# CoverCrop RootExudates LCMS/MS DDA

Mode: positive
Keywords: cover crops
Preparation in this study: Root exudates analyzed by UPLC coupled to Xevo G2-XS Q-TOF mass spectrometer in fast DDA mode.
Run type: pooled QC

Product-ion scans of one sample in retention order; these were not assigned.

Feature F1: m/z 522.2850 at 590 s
119.0895;22
120.0651;38
131.0528;40
141.0855;23
143.0845;22
193.1289;25
215.0809;23
216.0851;33
239.1323;29
267.0866;21
285.1100;26
290.1518;21
336.2224;25
337.3743;33
339.2643;52
360.2199;23
365.1166;27
375.2585;23
378.3310;45
381.1639;26
393.1678;26
398.0891;25
399.1389;22
404.1530;100
412.1704;21
439.9927;29
440.9521;22
458.5000;29
463.3445;33
464.2622;22
467.2318;21
481.2982;46
481.3380;33
486.2384;37
505.2870;22
505.3581;31

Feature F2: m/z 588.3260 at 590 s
111.0454;50
144.0686;52
151.0840;38
158.0826;30
189.1735;30
221.1285;38
272.1411;32
289.2115;35
295.2140;47
320.1138;45
325.1927;100
327.0563;48
335.2083;30
346.1367;30
362.9886;36
376.3541;33
385.2388;39
388.1519;44
419.2220;58
443.3304;62
485.1628;36
491.3442;45
494.6500;70
528.3760;52
537.8409;36
541.4094;32
542.2089;38
544.2131;30
552.2079;48
571.2383;32
571.3904;33

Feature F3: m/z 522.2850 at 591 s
114.1295;42
147.0865;29
150.1309;28
157.1320;75
164.0907;23
165.0913;28
207.1159;37
215.0866;30
227.1425;22
246.1717;39
247.1388;32
265.1053;25
273.1625;23
296.1219;23
338.2111;39
349.2532;46
383.0428;23
393.1049;46
398.2483;23
417.2419;23
427.2222;23
427.7079;22
435.3036;30
442.2740;22
444.0122;22
453.8188;48
461.3379;33
476.3690;29
477.2986;27
481.2852;100
481.3329;53
482.3337;48
487.2274;25
504.4713;48
512.4899;25

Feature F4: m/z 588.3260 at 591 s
106.0299;26
166.1039;100
187.1163;29
188.1461;25
218.1589;33
222.1419;24
253.1209;25
279.0772;29
279.1097;36
290.2012;25
328.2206;23
348.6957;29
354.1553;24
371.1617;36
375.2495;24
397.2357;34
413.0702;47
424.8047;24
431.1325;24
465.2399;21
466.1695;65
468.2550;25
469.3567;34
485.3279;30
487.2788;40
506.0109;23
521.2042;24
529.4260;21
533.2914;27
541.2450;25
546.9550;25
547.2504;23
561.3380;33
566.8201;53

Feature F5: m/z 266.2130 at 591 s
98.9806;50
98.9881;100
101.9506;44
109.0637;24
110.1119;14
121.1069;14
126.0579;13
127.0793;13
135.0951;13
138.1367;14
139.0395;16
141.9959;19
147.1173;13
151.0790;16
152.1467;25
155.0848;26
159.1194;23
161.1036;15
182.1002;13
184.1660;15
184.1823;17
185.1675;13
192.0983;16
196.1623;14
207.1176;32
208.0279;14
209.0246;14
209.1148;22
219.0798;14
224.0673;27
225.0787;20
225.1324;24
225.1693;45
239.1782;16
251.1379;15
251.1485;13

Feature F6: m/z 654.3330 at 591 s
144.0827;4
151.0726;3
167.9793;3
183.1002;2
185.9909;5
237.1109;3
252.0942;2
270.0796;2
285.1749;3
294.2282;4
348.1757;3
355.0571;14
372.1892;3
376.2895;3
379.1281;3
404.1974;2
432.6862;4
438.8148;3
483.2738;3
522.8193;4
535.8030;4
562.4646;3
565.1349;2
567.4781;3
570.3012;2
571.9634;3
583.4153;7
583.7993;3
597.1995;4
611.2633;3
611.3039;3
617.4053;5
635.3729;5
637.5230;4
639.4121;2
654.3308;100

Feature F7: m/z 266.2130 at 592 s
69.0722;12
80.9797;12
81.0747;15
84.9631;17
93.0655;12
97.0677;27
98.9808;28
98.9880;100
101.9545;16
109.1019;22
111.0864;40
123.1111;22
131.0988;29
138.0161;13
142.0803;21
157.0610;13
165.0915;13
168.1425;16
170.1528;12
178.1242;12
180.0911;14
184.1735;12
192.0905;15
192.1775;12
197.1305;16
207.0401;16
207.1204;13
208.1709;40
209.0269;25
222.1327;12
224.1138;13
226.0773;28
232.1042;15
234.1136;13
251.0662;14
251.1610;36

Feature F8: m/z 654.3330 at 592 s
106.0621;5
113.0980;6
125.1000;8
133.0851;14
184.1847;11
241.1012;5
255.0963;6
314.2795;5
319.7739;9
323.0114;8
338.2155;5
351.2084;6
355.0654;15
363.2650;5
437.2245;6
444.7414;8
463.2457;5
469.3527;6
502.1116;6
504.3477;5
510.2908;5
512.1190;6
515.3317;6
531.3163;5
532.3173;6
534.3579;12
535.1874;7
556.2140;6
576.2960;5
596.3506;6
618.3889;10
632.3770;9
632.7869;6
637.3085;12
644.8442;5
654.3384;100

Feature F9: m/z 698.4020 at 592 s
142.0246;4
158.1009;11
184.0638;4
229.1215;4
264.1609;4
311.1353;5
325.2464;6
390.6753;4
392.1975;6
394.2471;5
399.8515;5
418.2252;4
420.1975;4
462.1466;4
480.2823;4
513.2523;8
538.8228;4
541.2554;4
553.9614;4
555.8364;4
567.2408;4
570.0529;4
583.2483;5
611.1518;4
627.2761;5
627.4245;4
629.8164;7
647.4396;4
657.3506;4
666.4036;4
672.1971;6
681.2761;4
681.4449;4
681.4803;7
685.8420;5
698.3975;100

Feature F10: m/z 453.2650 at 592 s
169.0237;5
182.0768;6
334.1948;5
371.1559;56
371.1704;100
372.1539;6
372.1692;21
372.2811;10

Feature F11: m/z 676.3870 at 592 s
97.0261;4
249.1636;4
301.1209;3
319.6863;3
327.1400;3
365.1662;5
370.2792;4
401.2209;4
427.2511;3
434.2799;5
446.3305;3
460.2090;3
466.1913;4
475.2187;5
487.6818;4
503.1946;4
521.9919;3
524.1383;3
524.2632;3
537.4646;4
542.7734;4
561.3276;4
564.3503;3
568.3861;3
597.0294;3
605.3723;7
611.3164;3
613.5035;4
617.3420;3
641.3680;3
653.8564;4
654.4225;6
659.3386;5
676.3949;100

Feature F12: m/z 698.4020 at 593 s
100.1187;5
131.0754;2
161.0283;2
180.1213;4
203.1472;3
210.0855;2
217.1605;2
269.1936;3
353.2197;2
371.1625;2
392.2047;2
397.2180;4
405.2936;2
423.1089;2
445.3015;2
451.3259;2
466.2787;4
507.2773;2
511.2697;2
513.8831;2
516.2706;2
523.7929;2
525.0451;2
536.2051;4
542.1044;2
553.3378;2
563.4311;2
566.8051;2
573.7214;2
613.2585;2
617.4070;3
618.1702;2
627.3209;2
639.3510;3
657.3751;2
698.4100;100

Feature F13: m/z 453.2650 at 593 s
177.0595;4
371.1637;100
372.1669;9

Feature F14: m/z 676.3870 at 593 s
117.0958;25
175.0946;7
175.1346;7
177.1142;9
184.0753;7
209.0666;7
209.1215;7
234.1675;10
241.1452;7
279.1652;10
329.2090;15
330.0723;8
358.2344;7
362.9250;7
367.3636;7
373.0580;7
401.2651;7
438.2199;7
441.8583;7
442.3698;11
451.2018;19
460.6982;6
466.3792;8
476.0316;7
517.6317;8
525.4078;10
554.0474;8
572.3187;7
598.3269;7
638.2593;9
649.3792;8
649.4129;7
661.0022;10
668.6516;7
676.3940;100

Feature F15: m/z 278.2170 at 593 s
201.0475;100

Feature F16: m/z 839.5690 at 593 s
141.1063;3
177.1143;3
233.1852;1
260.8060;2
301.0810;1
301.2661;1
339.2870;1
371.1650;1
385.7827;1
424.2190;1
479.9141;1
510.3780;2
532.7368;2
542.3508;1
608.3928;1
619.8615;2
623.3077;1
635.3572;1
680.7835;2
696.7925;1
720.3550;1
738.8644;1
742.3480;1
747.3719;1
757.9375;1
767.4617;2
796.4387;1
797.0817;2
797.2660;2
799.3230;2
803.5168;1
823.5254;1
825.2212;1
826.4272;1
839.5741;100

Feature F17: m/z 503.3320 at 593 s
113.0601;35
139.1545;30
168.9557;29
226.1705;27
261.1847;38
264.1184;53
290.1866;29
300.2438;27
305.2637;30
343.1844;51
350.3828;61
363.9789;33
366.6639;56
368.3455;29
380.1153;25
380.1273;33
380.1650;29
381.1392;37
384.8267;29
388.1841;29
410.2752;53
413.2478;30
421.1485;100
422.1710;29
436.8011;25
472.2142;25
472.2538;29
473.3039;30

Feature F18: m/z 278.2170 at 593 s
93.0720;6
173.0535;4
201.0474;100

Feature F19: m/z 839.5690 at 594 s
170.0985;1
175.1108;1
184.0763;1
223.1470;1
419.2237;1
433.2710;1
449.0829;1
486.2571;1
520.6917;1
539.0113;1
562.0190;1
603.2712;1
605.7991;1
608.9966;1
611.2963;1
638.3132;1
641.2043;1
678.2719;1
711.4388;1
718.2813;1
723.3340;1
725.3718;1
748.2365;1
757.3538;1
758.8206;1
759.9229;1
770.2649;1
779.5222;1
783.9805;1
794.5073;1
802.3089;2
814.8955;1
824.9382;3
839.5755;100

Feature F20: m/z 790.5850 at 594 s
59.0506;7
117.0904;100
117.1010;21
133.0847;6
175.1279;27
175.1360;54
176.1482;5
227.1284;7
233.1787;49
234.1825;6
291.2109;6
292.2295;5
334.7332;5
389.1652;6
407.3246;13
440.8708;12
465.3469;21
498.2865;6
519.1981;7
523.2838;6
525.0641;6
560.2584;6
566.4377;11
599.4351;6
612.2415;6
671.3163;7
675.9637;6
677.3833;8
694.5336;11
744.6996;9
745.3351;6
755.3853;6
773.5798;43
774.5847;11
774.6531;6
790.5846;50

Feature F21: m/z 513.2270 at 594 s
103.0757;49
149.0219;34
155.0445;41
159.1213;88
170.0914;35
182.1421;35
194.0892;29
198.0724;43
202.9857;37
203.1329;35
219.1010;41
226.0621;43
236.1825;100
272.2253;53
308.6721;34
310.1817;66
342.2385;31
347.2174;31
364.2383;29
387.1286;31
402.0985;31
413.8081;40
416.1685;31
420.7835;31
425.2438;38
429.2921;32
431.2716;38
432.3930;31
440.0963;40
451.2083;43
453.2927;29
468.3195;31
470.1223;37
473.3050;44
477.2525;46
477.4186;35

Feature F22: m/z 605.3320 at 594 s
97.0626;22
139.1170;25
190.1274;25
210.1101;28
245.2268;22
249.1619;42
269.1863;25
282.2480;65
289.0495;44
292.2054;26
311.2646;29
319.2201;24
323.1427;49
323.1698;23
371.1616;21
394.2361;41
401.1592;36
407.2156;28
413.0699;50
443.9161;32
465.3537;100
485.2589;32
506.4077;47
508.3930;40
508.4242;44
523.0705;22
535.8428;24
558.3071;25
564.2871;26
587.3409;67
588.3510;24
588.7478;22

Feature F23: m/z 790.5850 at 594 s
59.0225;6
59.0480;11
99.0835;5
101.1048;10
115.0778;12
117.0921;88
117.1021;15
123.9384;5
175.1340;100
176.1383;6
226.1460;8
232.0743;5
233.1744;34
240.1658;9
291.2059;8
338.2028;6
349.2655;10
407.3092;15
430.3068;10
441.2993;5
453.7385;8
458.2571;7
472.1205;5
476.3481;6
487.2888;8
524.3996;16
535.5112;6
558.0518;5
607.5052;7
659.8243;6
664.9818;7
683.3821;8
709.3360;5
773.5845;26
786.1485;21
790.5824;52

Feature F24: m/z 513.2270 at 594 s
84.0812;21
84.0903;23
87.0505;29
95.0884;39
109.1023;21
133.0848;28
220.0368;19
228.0761;24
248.2139;32
276.0970;19
289.2304;23
299.0856;20
305.8998;24
316.2265;19
328.2371;40
340.8131;37
349.1746;24
353.2504;21
355.1725;21
361.1777;25
371.1544;20
372.1786;74
390.1891;35
390.2025;23
411.1634;21
411.3257;21
419.3503;25
432.1466;61
443.2091;36
443.2780;31
452.2733;21
473.1671;20
473.2996;100
477.2472;25
492.3166;32
495.2754;47

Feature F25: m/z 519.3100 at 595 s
133.1054;100
145.0961;60
195.0048;52
199.1503;44
200.0836;54
203.0271;38
203.0663;35
222.1062;38
225.1857;56
237.1678;46
257.1187;40
280.0098;50
282.2300;44
331.2072;40
335.1803;85
337.1941;35
353.2069;38
363.1879;50
371.1555;48
395.1397;38
396.1231;46
397.1201;50
397.1357;40
400.3307;40
402.0928;56
407.1275;37
421.3198;48
426.2257;48
434.1933;44
443.0341;37
460.0851;37
460.8185;50
478.2517;48
479.3069;56
484.2134;54
501.2541;44

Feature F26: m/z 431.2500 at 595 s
59.0478;51
95.0474;37
104.9995;82
121.0647;47
122.1061;39
128.0704;91
135.1135;33
147.1173;40
155.1024;35
224.1928;42
225.1644;37
241.0900;37
251.0975;58
255.1244;40
264.0549;42
270.1956;56
272.1967;44
287.2021;56
294.7409;46
323.0130;60
349.1784;47
349.2201;42
350.2810;35
351.1551;46
371.1517;33
371.1712;100
371.2231;39
390.2408;35
391.0934;35
415.0600;77
421.1675;39

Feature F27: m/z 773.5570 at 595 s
59.0530;9
101.0626;12
115.0462;6
115.0795;19
117.0904;100
117.0980;56
157.1240;6
159.1367;6
168.1029;9
175.1281;19
175.1347;51
176.1393;13
199.1032;6
233.1729;40
283.2415;8
291.2136;12
333.1698;6
425.2326;10
427.2069;9
462.1985;8
465.3365;6
496.1328;7
569.1024;6
620.3327;9
623.1158;6
645.8752;13
652.1232;6
666.8290;6
675.3531;6
717.3130;10
725.7087;6
730.4533;6
733.3489;9
745.4277;7
745.4531;6
766.9818;6

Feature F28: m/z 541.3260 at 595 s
73.0627;19
100.0876;17
107.0813;21
164.0860;18
201.1281;27
204.1438;22
234.9067;16
243.1121;19
257.0499;19
282.1535;22
295.2313;22
315.1805;17
317.1523;16
331.1685;16
356.1877;21
357.2696;100
371.1687;24
377.1443;36
382.4061;32
385.2428;20
393.2874;17
396.2143;21
400.2468;18
414.1958;18
429.3444;18
442.3653;19
442.3839;19
484.1124;26
487.7891;17
500.0313;41
501.3339;58
523.3743;22
530.2051;17
533.2491;36

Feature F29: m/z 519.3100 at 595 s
144.0759;100
162.1367;60
163.1163;42
179.1071;66
195.0086;42
199.1556;40
209.0869;44
269.0448;48
322.1043;64
326.2894;54
337.7112;62
339.1644;42
341.1133;40
348.9336;76
358.2048;50
366.1542;44
376.3757;46
376.8070;42
386.2758;56
387.1977;40
390.0999;42
398.2305;46
399.3273;40
409.3700;48
432.2682;42
438.1702;50
440.3252;94
456.1605;40
456.1905;42
479.3242;42
482.4219;56
501.3521;58

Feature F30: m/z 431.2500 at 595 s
81.0614;36
95.0917;100
108.0833;75
112.0789;52
118.9125;38
119.0241;38
135.0754;36
141.1361;36
146.0640;36
149.1057;39
151.1535;66
158.1838;39
159.1091;36
160.0854;32
175.1476;34
176.0776;59
203.1479;43
205.1221;36
219.0903;59
219.1650;34
227.1073;45
243.8926;43
249.1894;43
258.2199;32
273.0054;36
297.2236;57
350.2853;45
371.1583;32
372.2293;45
372.2477;100
391.1945;38
395.2233;36
